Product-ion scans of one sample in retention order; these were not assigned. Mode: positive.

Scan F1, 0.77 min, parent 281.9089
264.109 (16), 263.904 (100), 262.775 (2), 260.919 (12), 245.892 (51), 237.874 (13), 227.884 (19), 209.870 (14), 183.113 (11), 136.073 (18)

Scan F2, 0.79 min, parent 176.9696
176.971 (100), 158.967 (33), 157.963 (26), 146.961 (81), 139.933 (20), 125.005 (27), 124.971 (42), 118.941 (41), 116.972 (37), 107.058 (32), 85.926 (8)

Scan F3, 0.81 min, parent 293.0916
293.095 (100), 291.124 (9), 275.084 (10), 247.035 (4), 195.083 (7), 160.061 (73), 157.082 (55), 141.927 (3), 132.063 (31), 97.032 (3), 86.070 (16)

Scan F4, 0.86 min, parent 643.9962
615.782 (15), 582.937 (56), 582.831 (40), 522.503 (100), 512.870 (43), 508.839 (53), 493.004 (56), 464.497 (53), 447.174 (74)

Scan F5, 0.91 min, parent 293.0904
291.142 (14), 275.260 (7), 269.966 (18), 268.888 (13), 240.061 (4), 232.912 (10), 217.034 (7), 161.056 (22), 160.085 (17), 160.060 (100), 159.087 (13), 158.090 (15), 157.082 (39), 145.078 (17), 132.073 (13), 107.072 (15), 89.061 (17)

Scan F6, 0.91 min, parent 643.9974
608.784 (47), 597.075 (49), 538.907 (51), 526.789 (100), 471.307 (15), 374.827 (52), 336.848 (57), 335.811 (57), 244.859 (28), 115.864 (15)

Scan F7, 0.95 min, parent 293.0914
291.138 (10), 264.908 (9), 255.886 (22), 252.976 (8), 252.175 (5), 237.066 (21), 233.069 (16), 224.897 (15), 221.920 (17), 172.991 (22), 160.060 (100), 157.123 (36), 157.081 (88), 132.062 (13), 112.966 (17)

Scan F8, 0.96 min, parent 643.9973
566.987 (50), 565.852 (70), 564.985 (31), 546.986 (47), 540.782 (60), 517.860 (30), 517.381 (51), 502.786 (40), 306.869 (100)

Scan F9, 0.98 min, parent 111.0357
99.668 (2), 99.530 (100), 97.031 (18), 90.523 (48), 88.525 (20), 79.015 (20)

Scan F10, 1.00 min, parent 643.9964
641.499 (25), 601.121 (46), 596.733 (61), 544.962 (35), 503.155 (19), 447.811 (18), 433.506 (25), 429.827 (44), 416.279 (63), 336.939 (100), 283.928 (18), 271.051 (83), 262.817 (19), 157.901 (18)

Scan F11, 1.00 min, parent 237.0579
225.979 (11), 219.175 (3), 219.131 (7), 219.057 (31), 219.004 (17), 213.911 (17), 210.071 (12), 209.072 (100), 201.926 (17), 192.063 (12), 173.044 (9), 171.033 (17), 116.987 (13), 101.964 (18)

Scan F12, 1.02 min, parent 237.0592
220.053 (37), 219.053 (100), 209.064 (26), 207.052 (26), 200.853 (4), 195.018 (45), 191.061 (66), 189.044 (23), 179.101 (24), 169.045 (35), 135.048 (36), 87.041 (12)

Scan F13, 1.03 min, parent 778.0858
668.277 (3), 665.482 (5), 664.508 (1), 650.776 (5), 632.836 (5), 535.263 (9), 484.703 (3), 482.771 (6), 476.934 (5), 475.444 (10), 368.943 (8), 158.087 (30), 157.083 (100)

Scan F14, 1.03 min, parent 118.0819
118.083 (100), 99.007 (28), 94.667 (5)

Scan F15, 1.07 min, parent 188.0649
176.980 (100), 170.068 (57), 160.901 (15), 152.949 (59), 146.056 (72), 144.076 (48), 143.994 (65), 125.977 (77), 118.080 (44)

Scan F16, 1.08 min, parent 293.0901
291.139 (23), 264.913 (22), 203.018 (26), 198.973 (29), 195.081 (23), 160.119 (23), 160.061 (100), 159.107 (22), 157.084 (26), 132.061 (42)

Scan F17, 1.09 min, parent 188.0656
183.014 (46), 170.956 (45), 170.099 (31), 170.065 (38), 165.964 (48), 150.976 (75), 146.066 (100), 144.084 (53), 143.995 (39)

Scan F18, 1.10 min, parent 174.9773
156.968 (42), 124.998 (63), 115.038 (100), 106.990 (82)

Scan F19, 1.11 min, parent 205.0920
195.022 (3), 190.077 (2), 189.073 (12), 188.071 (100), 185.961 (1), 183.013 (1), 170.084 (2), 170.060 (3), 161.078 (2), 159.091 (6), 153.950 (2), 147.062 (3), 146.104 (1), 146.058 (21), 144.080 (8), 142.060 (2), 141.972 (2), 132.081 (2), 118.065 (2), 91.052 (2)

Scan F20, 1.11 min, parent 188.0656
188.068 (100), 183.020 (6), 170.963 (26), 170.057 (27), 168.050 (21), 162.003 (17), 160.994 (20), 152.966 (25), 147.059 (17), 147.010 (11), 146.062 (53), 144.040 (16), 143.075 (10), 141.087 (12), 118.067 (9), 109.956 (20)

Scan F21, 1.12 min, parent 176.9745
174.971 (80), 158.959 (68), 149.014 (100), 88.932 (82)

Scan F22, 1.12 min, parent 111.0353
108.536 (53), 104.519 (30), 102.107 (11), 99.526 (35), 98.512 (100), 90.528 (40), 79.015 (28)

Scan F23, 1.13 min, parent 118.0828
118.084 (100), 98.998 (9)

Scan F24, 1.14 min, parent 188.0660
188.067 (100), 186.067 (15), 171.059 (12), 171.003 (2), 146.060 (23), 144.092 (8), 143.996 (2), 118.065 (20), 101.017 (14)

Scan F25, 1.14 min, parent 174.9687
157.957 (60), 157.009 (54), 156.960 (100), 140.965 (37), 132.036 (69)

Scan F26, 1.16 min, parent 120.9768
120.981 (19), 106.996 (5), 106.855 (4), 104.068 (11), 102.966 (10), 84.959 (100)

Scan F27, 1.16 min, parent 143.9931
143.996 (62), 133.978 (5), 120.021 (39), 108.985 (38), 84.960 (100), 83.019 (40)

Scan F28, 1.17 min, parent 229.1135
229.116 (100), 210.959 (22), 194.003 (18), 183.118 (21), 167.140 (23), 153.044 (21), 119.085 (26), 118.088 (52), 116.068 (24)

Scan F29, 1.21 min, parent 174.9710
158.051 (15), 158.002 (68), 157.972 (47), 156.973 (52), 132.035 (47), 130.035 (53), 128.017 (64), 125.003 (100), 115.037 (41), 112.004 (84)

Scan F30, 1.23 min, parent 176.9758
176.976 (100), 159.971 (21), 158.969 (28), 158.007 (39), 157.989 (26), 106.990 (30)

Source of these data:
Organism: Homo sapiens
Instrument: maXis
Study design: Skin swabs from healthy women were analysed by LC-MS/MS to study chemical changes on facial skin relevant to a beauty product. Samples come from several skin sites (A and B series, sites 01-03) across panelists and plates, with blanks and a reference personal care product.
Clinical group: healthy
Material: facial skin swab
Extract: ethanol-water 1:1
Method: C18 reverse phase, ESI positive, maXis
Title: Shiseido skin samples
Keywords: skin, beauty products
Accession: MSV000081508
